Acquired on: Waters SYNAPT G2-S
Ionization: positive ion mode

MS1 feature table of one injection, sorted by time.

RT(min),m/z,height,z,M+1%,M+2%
12.09,152.082,4.0e2,-,-,-
12.09,190.134,3.5e2,-,-,-
12.09,426.819,3.2e2,-,-,-
12.15,780.148,9.7e2,-,-,-
12.15,758.217,7.2e2,1,52,-
12.15,140.069,2.9e2,-,-,-
12.15,143.959,2.8e2,-,-,-
12.15,384.847,2.7e2,-,-,-
12.15,409.270,2.4e2,-,-,-
12.15,178.159,2.2e2,-,-,-
12.15,164.082,2.1e2,-,-,-
12.15,149.071,1.6e2,-,-,-
12.23,122.096,1.1e3,-,-,-
12.23,301.162,6.7e2,-,-,-
12.23,153.102,4.1e2,-,-,-
12.23,239.087,3.7e2,-,-,-
12.23,244.927,3.6e2,-,-,-
12.23,138.056,3.3e2,-,-,-
12.23,285.130,3.2e2,-,-,-
12.23,221.162,2.9e2,-,-,-
12.23,231.147,2.8e2,-,-,-
12.23,363.103,2.7e2,-,-,-
12.23,747.550,2.6e2,-,-,-
12.23,194.126,2.3e2,-,-,-
12.23,705.133,2.0e2,-,-,-
12.23,256.264,1.7e2,-,-,-
12.29,750.787,4.5e2,-,-,-
12.29,165.102,3.8e2,-,-,-
12.29,509.197,3.6e2,-,-,-
12.29,313.159,2.8e2,-,-,-
12.29,308.208,2.8e2,-,-,-
12.29,199.094,2.7e2,-,-,-
12.29,496.806,2.6e2,-,-,-
12.29,356.191,2.3e2,-,-,-
12.29,159.092,2.1e2,-,-,-
12.34,130.065,5.0e2,-,-,-
12.34,430.390,3.4e2,-,-,-
12.34,153.113,3.3e2,-,-,-
12.34,126.111,3.3e2,-,-,-
12.34,376.212,2.8e2,-,-,-
12.34,831.688,1.8e2,-,-,-
12.42,331.209,5.8e2,-,-,-
12.42,258.279,3.7e2,-,-,-
12.42,140.081,1.9e2,-,-,-
12.42,291.158,1.5e2,-,-,-
12.48,123.092,1.7e3,-,-,-
12.48,224.030,4.4e2,-,-,-
12.48,150.977,3.7e2,-,-,-
12.48,150.090,3.3e2,-,-,-
12.48,352.100,3.1e2,-,-,-
12.48,714.734,2.2e2,-,-,-
12.48,167.093,2.0e2,-,-,-
12.48,269.136,1.7e2,-,-,-
12.56,354.284,7.8e2,-,-,-
12.56,766.756,6.9e2,-,-,-
12.56,139.087,3.8e2,-,-,-
12.56,301.141,3.7e2,-,-,-
12.56,179.155,3.3e2,-,-,-
12.56,810.734,2.4e2,-,-,-
12.61,719.518,1.3e3,1,44,-
12.61,255.119,3.7e2,-,-,-
12.61,311.258,3.5e2,-,-,-
12.61,612.177,2.6e2,-,-,-
12.61,241.178,2.5e2,-,-,-
12.61,155.155,2.3e2,-,-,-
12.61,752.777,2.3e2,-,-,-
12.61,333.333,2.1e2,-,-,-
12.61,235.130,2.0e2,-,-,-
12.61,302.923,2.0e2,-,-,-
12.69,333.094,1.3e3,-,-,-
12.69,110.071,9.4e2,-,-,-
12.69,233.078,7.2e2,-,-,-
12.69,175.132,6.9e2,-,-,-
12.69,719.529,6.5e2,-,-,-
12.69,614.812,5.6e2,-,-,-
12.69,761.565,4.3e2,-,-,-
12.69,164.107,4.0e2,-,-,-
12.69,275.888,3.7e2,-,-,-
12.69,262.178,3.1e2,-,-,-
12.69,725.296,2.5e2,-,-,-
12.69,377.174,2.1e2,-,-,-
12.75,537.157,7.8e2,-,-,-
12.75,761.578,4.2e2,-,-,-
12.75,762.572,3.7e2,-,-,-
12.75,134.097,3.1e2,-,-,-
12.75,454.829,2.9e2,-,-,-
12.75,317.049,2.3e2,-,-,-
12.75,291.077,1.9e2,-,-,-
12.75,313.234,1.5e2,-,-,-
12.81,125.107,2.0e3,-,-,-
12.81,273.167,1.9e3,-,-,-
12.81,179.064,1.3e3,1,14,-
12.81,318.124,6.1e2,-,-,-
12.81,180.113,4.0e2,-,-,-
12.81,705.505,3.9e2,-,-,-
12.81,787.584,3.6e2,-,-,-
12.81,274.099,3.2e2,-,-,-
12.81,768.753,2.9e2,-,-,-
12.81,181.096,2.6e2,-,-,-
12.81,108.949,1.9e2,-,-,-
